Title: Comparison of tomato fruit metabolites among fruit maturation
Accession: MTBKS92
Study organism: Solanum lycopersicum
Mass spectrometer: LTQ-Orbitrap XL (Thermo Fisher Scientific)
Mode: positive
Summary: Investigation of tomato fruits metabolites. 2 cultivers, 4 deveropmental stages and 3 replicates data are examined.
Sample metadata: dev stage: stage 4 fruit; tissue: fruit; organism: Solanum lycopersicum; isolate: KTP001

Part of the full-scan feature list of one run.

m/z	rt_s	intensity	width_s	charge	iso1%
152.071	296	4.2e4	58	-	-
436.342	297	5.1e4	88	-	-
236.059	300	1.1e5	20	-	-
199.317	300	5.5e4	9	-	-
158.081	300	5.3e4	33	-	-
167.013	302	4.7e4	173	-	-
199.314	303	7.5e4	11	-	-
360.132	305	2.4e5	21	1	13
126.055	305	9.4e4	97	-	-
343.106	305	9.2e4	19	-	-
176.107	306	1.7e5	7	-	-
181.053	306	1.3e5	19	-	-
186.076	306	4.3e4	40	-	-
204.087	308	1.2e5	36	1	10
199.311	308	6.4e4	13	-	-
176.107	311	2.0e5	10	1	10
332.134	311	1.2e5	19	1	20
327.086	316	6.6e4	28	-	-
578.095	316	4.8e4	4	-	-
412.121	318	8.4e4	24	-	-
325.092	318	4.5e4	14	-	-
128.071	319	3.6e5	48	-	-
125.096	319	1.2e5	16	1	10
119.107	319	4.0e4	77	-	-
578.019	319	4.0e4	10	-	-
143.107	321	3.7e5	14	1	9
363.092	321	6.9e4	22	-	-
327.081	321	5.5e4	17	-	-
183.102	321	5.4e4	6	-	-
107.086	321	5.0e4	18	-	-
327.095	324	5.8e4	7	-	-
133.086	324	4.3e4	28	-	-
261.144	325	1.2e5	17	1	20
312.130	327	1.7e5	15	1	13
290.196	327	4.1e4	42	-	-
327.076	330	5.7e4	10	-	-
327.070	332	8.4e4	7	-	-
199.318	333	9.4e4	11	-	-
578.087	333	4.5e4	25	-	-
298.176	334	8.7e4	15	-	-
